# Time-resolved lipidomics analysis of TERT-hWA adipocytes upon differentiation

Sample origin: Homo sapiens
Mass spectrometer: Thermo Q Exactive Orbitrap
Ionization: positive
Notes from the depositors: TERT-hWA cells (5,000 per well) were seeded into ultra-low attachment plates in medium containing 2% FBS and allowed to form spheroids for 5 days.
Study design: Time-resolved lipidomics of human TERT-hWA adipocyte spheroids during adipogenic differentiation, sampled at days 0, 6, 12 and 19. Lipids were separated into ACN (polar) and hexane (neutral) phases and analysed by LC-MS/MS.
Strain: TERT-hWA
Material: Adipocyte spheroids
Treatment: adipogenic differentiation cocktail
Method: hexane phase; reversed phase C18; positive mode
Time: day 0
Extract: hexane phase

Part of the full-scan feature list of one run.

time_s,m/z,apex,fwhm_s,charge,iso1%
94,337.201,1.6e5,11,-,-
94,290.285,7.3e4,13,-,-
94,408.781,4.8e4,174,-,-
94,392.796,3.2e4,145,-,-
94,391.209,2.6e4,19,-,-
97,265.217,1.7e5,13,-,-
97,310.274,1.3e5,11,-,-
97,378.322,1.1e5,11,-,-
97,289.178,8.8e4,8,-,-
97,286.274,7.9e4,24,-,-
97,313.237,4.7e4,16,-,-
97,324.809,4.1e4,94,-,-
97,294.243,3.8e4,13,-,-
97,258.243,3.4e4,46,-,-
97,313.285,3.2e4,13,-,-
97,336.852,3.1e4,97,-,-
97,264.853,2.2e4,35,-,-
97,450.755,2.2e4,27,-,-
97,458.787,2.1e4,22,-,-
100,251.201,1.4e5,11,-,-
100,406.784,5.7e4,97,-,-
100,305.247,3.2e4,16,-,-
100,393.287,3.0e4,169,-,-
100,326.254,2.4e4,21,-,-
102,372.217,2.2e5,11,-,-
102,529.383,7.2e4,11,-,-
102,290.233,6.6e4,11,-,-
102,551.396,4.5e4,13,-,-
102,366.807,4.0e4,145,-,-
102,284.850,3.2e4,81,-,-
102,573.409,2.6e4,11,-,-
102,392.374,2.4e4,21,-,-
102,280.891,2.3e4,51,-,-
102,299.259,2.3e4,22,-,-
105,507.370,1.1e5,16,2,54
105,334.274,3.1e4,11,-,-
105,262.181,2.2e4,11,-,-
105,425.367,2.0e4,13,-,-
108,485.357,1.5e5,16,2,54
108,262.888,1.4e5,177,-,-
108,269.210,1.2e5,41,-,-
108,289.216,5.6e4,19,-,-
108,528.412,3.6e4,16,-,-
108,315.273,3.3e4,35,-,-
108,302.269,3.2e4,62,-,-
108,416.267,2.5e4,13,-,-
110,463.344,2.0e5,16,2,54
110,368.293,1.4e5,11,-,-
110,364.811,8.3e4,228,-,-
110,340.261,7.3e4,11,-,-
110,492.318,7.1e4,14,-,-
110,908.652,4.2e4,13,-,-
110,290.135,2.4e4,118,-,-
113,342.168,2.3e5,11,-,-
113,265.144,1.6e5,11,-,-
113,310.202,1.3e5,11,-,-
113,352.249,1.2e5,11,-,-
113,864.627,1.1e5,14,1,45
113,294.866,8.3e4,164,-,-
113,366.264,7.8e4,14,-,-
113,380.280,6.9e4,19,-,-
113,278.894,6.7e4,185,-,-
113,338.233,5.6e4,14,-,-
113,366.228,5.0e4,16,-,-
113,400.168,4.5e4,14,-,-
113,257.211,3.8e4,16,-,-
113,339.253,3.7e4,24,-,-
113,702.500,3.6e4,19,-,-
113,352.824,3.3e4,118,-,-
113,484.385,3.2e4,19,-,-
113,672.527,2.9e4,19,-,-
113,266.850,2.8e4,46,-,-
113,260.150,2.2e4,27,-,-
113,426.769,2.1e4,19,-,-
113,374.254,2.0e4,22,-,-
116,419.317,2.2e5,19,2,45
116,255.232,1.8e5,22,1,17
116,820.601,1.8e5,13,1,45
116,281.173,1.5e5,11,-,-
116,276.218,1.1e5,11,-,-
116,399.179,1.1e5,11,-,-
116,444.310,1.0e5,8,-,-
116,658.475,7.9e4,16,1,34
116,336.196,7.0e4,19,-,-
116,397.304,6.1e4,14,-,-
116,440.359,5.3e4,16,-,-
116,350.822,4.9e4,279,-,-
116,488.359,4.2e4,22,-,-
116,305.209,3.9e4,35,-,-
116,382.838,3.7e4,129,-,-
116,318.166,3.1e4,105,-,-
116,296.863,2.9e4,97,-,-
116,462.147,2.8e4,11,-,-
116,354.822,2.7e4,46,-,-
116,368.810,2.6e4,84,-,-
116,285.964,2.5e4,49,-,-
116,268.865,2.3e4,27,-,-
116,472.828,2.2e4,27,-,-
119,300.290,2.1e5,33,1,18
119,614.448,8.7e4,19,1,38
